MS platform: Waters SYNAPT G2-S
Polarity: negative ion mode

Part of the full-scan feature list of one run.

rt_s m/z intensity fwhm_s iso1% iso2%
226 109.029 2.2e2 16 - -
226 369.116 2.1e2 6 - -
227 379.213 4.2e3 4 - -
227 123.045 2.5e3 19 9 -
227 193.035 2.5e3 4 - -
227 253.119 1.5e3 4 - -
227 469.075 7.3e2 5 - -
227 413.145 6.0e2 5 - -
227 421.161 4.5e2 23 - -
227 535.108 3.0e2 14 - -
228 547.146 2.4e3 5 24 -
228 887.203 2.2e3 4 35 -
228 660.149 1.6e3 5 - -
228 334.025 7.8e2 9 - -
228 227.129 4.6e2 7 - -
228 403.159 3.0e2 15 - -
228 157.014 2.7e2 7 - -
229 399.107 9.6e2 4 - -
229 455.076 9.4e2 6 - -
229 355.119 9.4e2 6 32 -
229 269.140 6.7e2 4 - -
229 425.147 5.1e2 4 - -
229 232.976 4.7e2 9 - -
229 236.056 3.5e2 7 - -
230 113.024 3.6e3 6 - -
230 873.202 3.4e3 5 43 -
230 485.107 3.4e3 6 24 -
230 242.140 3.3e3 6 18 -
230 241.087 3.1e3 6 - -
230 636.177 2.2e3 7 46 -
230 807.346 1.6e3 5 43 -
230 517.044 1.4e3 5 - -
230 515.093 7.3e2 7 - -
230 121.029 7.3e2 6 - -
230 447.157 6.0e2 5 - -
230 243.122 5.3e2 10 - -
230 119.050 4.8e2 4 - -
230 135.045 4.2e2 6 - -
230 103.003 3.9e2 7 - -
230 475.078 2.7e2 6 - -
230 309.101 2.3e2 15 - -
230 361.187 2.2e2 11 - -
231 851.242 4.2e3 4 - -
231 269.046 2.3e3 6 - -
231 501.073 1.3e3 8 - -
231 648.235 3.1e2 9 - -
231 381.180 3.0e2 10 - -
231 529.062 2.3e2 19 - -
233 321.155 4.3e3 5 19 -
233 387.202 3.0e3 5 - -
233 245.140 2.5e3 6 14 -
233 447.130 2.3e3 5 - -
233 801.298 1.6e3 5 - -
233 455.096 1.4e3 4 - -
233 257.082 6.3e2 5 - -
233 346.133 5.6e2 8 - -
233 211.061 3.7e2 44 - -
233 429.178 3.0e2 20 - -
233 803.309 2.1e2 6 - -
234 256.155 3.0e3 5 14 -
234 186.113 2.6e3 5 - -
234 193.035 2.5e3 5 - -
234 287.150 1.6e3 5 - -
234 187.097 9.3e2 6 - -
234 451.159 6.6e2 3 - -
234 268.120 5.0e2 7 - -
234 107.050 4.0e2 24 - -
234 375.109 3.3e2 5 - -
234 403.101 2.2e2 4 - -
235 447.093 3.5e3 5 27 -
235 285.182 3.0e3 3 20 -
235 322.129 1.1e3 6 - -
235 403.196 7.7e2 8 - -
235 201.113 5.0e2 4 - -
235 255.123 3.3e2 5 - -
235 197.083 3.2e2 4 - -
235 313.165 3.1e2 7 - -
235 400.169 2.8e2 4 - -
235 374.209 2.1e2 16 - -
236 191.075 1.1e3 4 - -
236 469.075 7.6e2 5 - -
236 461.110 5.9e2 5 - -
236 325.093 5.9e2 4 - -
236 359.123 5.1e2 6 - -
236 459.087 2.1e2 7 - -
237 251.129 2.0e3 4 - -
237 347.135 1.6e3 5 - -
237 199.097 9.7e2 5 - -
237 387.131 5.8e2 6 - -
237 473.202 3.3e2 24 - -
237 229.144 2.6e2 5 - -
237 345.120 2.6e2 10 - -
237 493.097 2.4e2 9 - -
238 591.173 3.4e3 4 23 -
238 503.120 2.8e3 4 30 -
238 282.135 2.1e3 5 - -
238 418.209 1.3e3 4 - -
238 347.171 1.1e3 5 22 -
238 411.078 9.1e2 5 - -
238 253.051 8.6e2 4 - -
238 547.147 7.1e2 4 - -
238 457.115 6.9e2 4 - -
238 349.186 6.4e2 5 - -
238 247.155 6.2e2 6 - -
238 329.067 5.4e2 5 - -
238 238.108 4.7e2 4 - -
238 283.154 4.6e2 4 - -
238 446.201 4.2e2 5 - -
238 527.080 3.2e2 5 - -
238 565.124 2.5e2 13 - -
238 359.131 2.3e2 7 - -
239 270.135 9.4e2 4 - -
239 174.956 6.4e2 9 - -
239 342.239 5.3e2 4 - -
239 297.171 3.3e2 6 - -
239 431.101 3.1e2 9 - -
239 391.197 2.8e2 10 - -
239 360.145 2.7e2 10 - -
239 459.224 2.1e2 7 - -
240 380.175 2.3e3 18 18 -
240 256.155 2.2e3 6 - -
240 409.222 7.8e2 3 - -
240 593.187 6.8e2 5 36 -
240 319.167 4.1e2 3 - -
240 173.081 2.9e2 8 - -
240 359.171 2.7e2 16 - -
240 286.167 2.3e2 8 - -
241 461.073 2.7e3 7 24 9
241 167.071 2.2e3 5 - -
241 276.087 1.9e3 5 - -
241 475.088 1.6e3 5 - -
241 348.149 1.5e3 13 39 -
241 215.129 1.1e3 4 - -
241 361.186 7.4e2 5 - -
241 316.122 6.3e2 5 - -
241 383.138 6.1e2 8 - -
241 240.124 5.9e2 7 - -
241 266.140 5.6e2 6 - -
241 483.054 4.0e2 7 - -
241 577.121 3.9e2 39 49 -
241 449.204 3.2e2 5 - -
241 273.169 3.1e2 9 - -
241 473.075 2.6e2 5 - -
241 160.040 2.6e2 19 - -
241 172.992 2.1e2 12 - -
242 447.130 2.0e3 5 26 -
242 373.151 1.9e3 5 22 -
242 225.053 1.3e3 7 - -
242 351.018 1.3e3 18 - -
242 271.050 1.2e3 8 - -
242 435.134 9.1e2 5 - -
242 287.186 8.7e2 5 - -
242 419.167 8.2e2 5 - -
242 577.157 6.4e2 7 - -
242 381.176 5.7e2 12 - -
242 428.137 5.0e2 6 - -
242 255.160 3.4e2 13 - -
242 287.023 3.2e2 10 - -
242 135.045 2.3e2 8 - -
242 274.010 2.0e2 12 - -
244 170.082 4.0e3 5 - -
244 321.155 2.6e3 6 - -
244 169.087 2.3e3 7 - -
244 218.086 1.5e3 5 - -
244 413.150 9.6e2 7 - -
244 447.215 8.0e2 6 - -
244 265.003 6.5e2 6 - -
244 462.111 5.5e2 5 30 -
244 123.081 4.8e2 7 - -
244 395.135 4.0e2 6 - -
244 355.050 3.9e2 5 - -
244 307.136 3.5e2 12 - -
244 203.033 3.2e2 5 - -
244 270.064 3.0e2 9 - -
244 565.116 2.6e2 18 - -
245 242.139 2.7e3 6 - -
245 319.139 1.1e3 6 - -
245 461.109 9.6e2 7 - -
245 280.166 8.2e2 5 - -
245 427.197 6.6e2 23 - -
245 143.107 6.4e2 6 - -
245 305.112 4.7e2 5 - -
245 306.140 4.2e2 13 - -
245 294.138 4.1e2 15 - -
245 277.067 3.5e2 7 - -
245 317.198 3.0e2 22 - -
245 323.057 2.5e2 10 - -
246 185.118 2.1e3 7 - -
246 401.182 2.1e3 5 - -
246 347.134 1.2e3 5 - -
246 507.148 7.9e2 4 - -
246 425.181 7.5e2 6 - -
246 361.149 6.6e2 9 - -
246 213.113 3.9e2 11 - -
246 415.197 3.6e2 6 - -
246 241.108 3.2e2 8 - -
246 230.085 3.0e2 3 - -
246 280.974 2.3e2 8 - -
246 285.169 2.3e2 16 - -
246 471.188 2.2e2 10 - -
247 311.113 9.3e2 5 - -
247 411.080 4.0e2 4 - -
247 332.082 3.2e2 4 - -
247 178.050 2.2e2 6 - -
248 184.098 1.7e3 5 - -
248 418.208 1.5e3 4 18 -
248 196.098 1.2e3 6 - -
248 271.155 8.8e2 5 - -
248 193.035 8.3e2 5 - -
248 429.213 7.2e2 6 - -
248 228.124 6.2e2 4 - -
248 375.167 6.2e2 7 - -
248 477.105 4.5e2 10 - -
249 389.145 2.1e3 6 - -
249 186.114 9.3e2 4 - -
249 383.171 9.0e2 5 26 -
249 399.166 5.8e2 9 - -
249 130.966 4.3e2 10 - -
249 449.108 3.5e2 4 - -
249 169.123 3.0e2 4 - -
249 286.038 2.6e2 5 - -
249 151.112 2.2e2 12 - -
250 266.103 2.2e3 4 - -
250 305.124 1.3e3 4 - -
250 239.129 1.1e3 5 - -
250 175.024 9.6e2 8 - -
250 297.097 6.2e2 4 - -
250 417.213 5.6e2 16 - -
250 307.130 5.3e2 4 - -
250 373.109 4.2e2 4 - -
250 411.164 4.0e2 6 - -
250 365.016 3.8e2 11 - -
250 431.193 3.4e2 7 - -
250 255.124 3.2e2 5 - -
250 281.103 3.1e2 8 - -
251 263.129 3.3e3 4 21 -
251 219.139 1.2e3 4 - -
251 199.097 9.2e2 7 - -
251 139.076 9.0e2 5 - -
251 405.212 5.9e2 7 - -
251 404.211 4.5e2 5 - -
251 138.068 2.9e2 4 - -
251 215.128 2.2e2 4 - -
252 515.087 8.3e2 18 37 -
252 252.033 7.5e2 22 - -
252 201.113 6.3e2 5 - -
252 604.245 3.1e2 11 - -
252 285.135 2.7e2 5 - -
252 142.012 2.6e2 8 - -
253 173.081 1.9e3 5 - -
253 377.182 1.2e3 5 - -
253 129.092 7.8e2 5 - -
253 282.096 7.1e2 6 - -
253 297.171 3.5e2 12 - -
253 404.203 2.2e2 9 - -
255 371.171 1.6e3 4 - -
255 243.123 1.1e3 5 - -
255 251.128 8.6e2 5 - -
255 405.182 3.9e2 8 - -
255 352.021 3.6e2 25 - -
255 404.175 3.0e2 15 - -
255 491.084 2.9e2 11 - -
255 349.159 2.1e2 7 - -
256 389.145 3.3e3 5 19 -
256 736.155 9.2e2 6 - -
256 337.033 9.1e2 4 - -
256 262.069 6.3e2 6 - -
256 411.127 5.8e2 5 - -
256 428.193 5.4e2 5 - -
256 539.081 4.2e2 4 - -
256 353.067 3.5e2 4 - -
256 413.087 3.3e2 7 - -
256 429.176 3.3e2 16 - -
256 246.991 3.0e2 10 - -
256 353.008 2.2e2 6 - -
257 311.056 3.2e3 6 - -
257 268.037 1.7e3 6 - -
257 184.097 1.2e3 8 - -
257 473.108 1.1e3 4 - -
257 347.172 7.7e2 3 - -
257 517.096 6.7e2 4 - -
257 495.093 5.2e2 4 - -
257 172.077 4.2e2 22 - -
257 526.038 3.1e2 30 - -
257 399.131 2.7e2 10 - -
257 397.148 2.3e2 16 - -
257 428.202 2.2e2 8 - -
257 236.056 2.0e2 11 - -
258 903.293 4.2e3 4 43 -
258 361.150 3.2e3 5 - -
258 171.102 2.4e3 4 - -
258 359.170 8.2e2 8 - -
258 239.090 5.4e2 7 - -
258 626.229 3.0e2 4 - -
258 259.108 3.0e2 4 - -
258 351.094 2.4e2 6 - -
259 771.381 3.8e3 4 - -
259 453.175 3.8e3 5 22 -
259 254.139 1.6e3 8 - -
259 515.145 7.7e2 4 - -
259 485.113 3.5e2 5 - -
259 315.181 2.9e2 27 - -
259 469.152 2.5e2 6 - -
259 127.112 2.2e2 7 - -
259 375.181 2.1e2 12 - -
259 179.070 2.1e2 9 - -
260 433.114 3.2e3 5 29 -
260 345.154 9.1e2 6 27 -
260 153.092 7.6e2 5 - -
260 219.065 6.0e2 3 - -
260 431.190 5.5e2 9 - -
260 455.095 3.9e2 6 - -
260 379.011 3.1e2 25 - -
260 535.108 2.8e2 18 - -
260 363.168 2.6e2 7 - -
260 447.225 2.5e2 4 - -
261 137.024 1.9e3 8 12 -
261 292.116 1.1e3 4 - -
261 243.081 1.1e3 4 - -
261 346.131 7.7e2 23 - -
261 175.024 7.7e2 12 - -
261 227.129 5.2e2 9 - -
261 638.145 4.3e2 6 - -
261 333.191 3.8e2 8 - -
261 273.075 3.6e2 5 - -
261 257.139 3.0e2 17 - -
261 116.928 2.4e2 30 - -
261 183.101 2.3e2 7 - -
261 472.166 2.3e2 21 - -
262 345.119 3.2e3 5 - -
262 277.129 1.9e3 5 - -
262 284.150 1.9e3 4 - -
262 199.097 1.6e3 6 - -
262 347.135 1.1e3 5 - -
262 221.080 6.8e2 8 - -
262 193.035 5.9e2 7 - -
262 413.107 4.1e2 4 - -
262 283.154 3.3e2 17 - -
262 407.190 3.1e2 6 - -
262 237.112 2.7e2 4 - -
262 443.192 2.5e2 18 - -
263 385.150 2.6e3 6 18 -
263 155.107 9.8e2 6 - -
263 425.171 6.9e2 7 - -
263 405.176 6.6e2 7 - -
263 277.165 4.6e2 7 - -
263 427.201 4.3e2 8 - -
263 223.060 4.0e2 8 - -
263 289.110 3.3e2 6 - -
263 271.191 3.0e2 4 - -
263 319.072 2.4e2 5 - -
263 195.101 2.1e2 6 - -
263 395.171 2.1e2 8 - -
264 321.155 3.4e3 5 - -
264 485.166 1.2e3 4 - -
264 245.139 8.2e2 9 - -
264 489.067 6.5e2 5 - -
264 186.113 6.4e2 4 - -
264 346.135 5.6e2 17 - -
264 481.076 5.6e2 6 - -
264 231.159 4.8e2 5 - -
264 411.165 4.0e2 5 - -
264 409.207 3.7e2 8 - -
264 327.110 3.1e2 6 - -
264 429.207 2.0e2 10 - -
266 435.223 2.7e3 6 13 -
266 459.093 2.6e3 6 34 5
266 306.137 1.1e3 5 - -
266 633.294 8.6e2 5 - -
266 656.297 7.4e2 8 103 -
266 223.098 7.3e2 7 - -
266 265.144 7.1e2 7 - -
266 529.137 5.2e2 7 - -
266 401.146 4.0e2 5 - -
266 256.155 3.4e2 8 - -
266 381.156 3.3e2 8 - -
266 637.133 3.3e2 8 - -
266 471.091 3.0e2 5 - -
266 292.081 2.6e2 12 - -
266 366.022 2.3e2 23 - -
266 248.095 2.2e2 17 - -
267 254.103 1.9e3 3 - -
267 449.108 1.7e3 5 24 -
267 174.956 9.2e2 13 - -
267 261.113 4.9e2 6 - -
267 263.129 3.3e2 4 - -
267 633.792 2.8e2 7 - -
267 258.039 2.5e2 11 - -
268 203.129 4.3e3 4 - -
268 230.139 1.9e3 4 - -
268 185.118 1.5e3 4 - -
268 425.145 9.6e2 6 - -
268 283.118 9.3e2 4 - -
268 387.202 7.9e2 6 - -
268 194.045 7.6e2 5 - -
268 433.207 5.7e2 7 - -
268 299.186 5.4e2 5 - -
268 271.115 4.5e2 8 - -
268 204.066 4.3e2 16 - -
268 401.181 4.0e2 24 - -
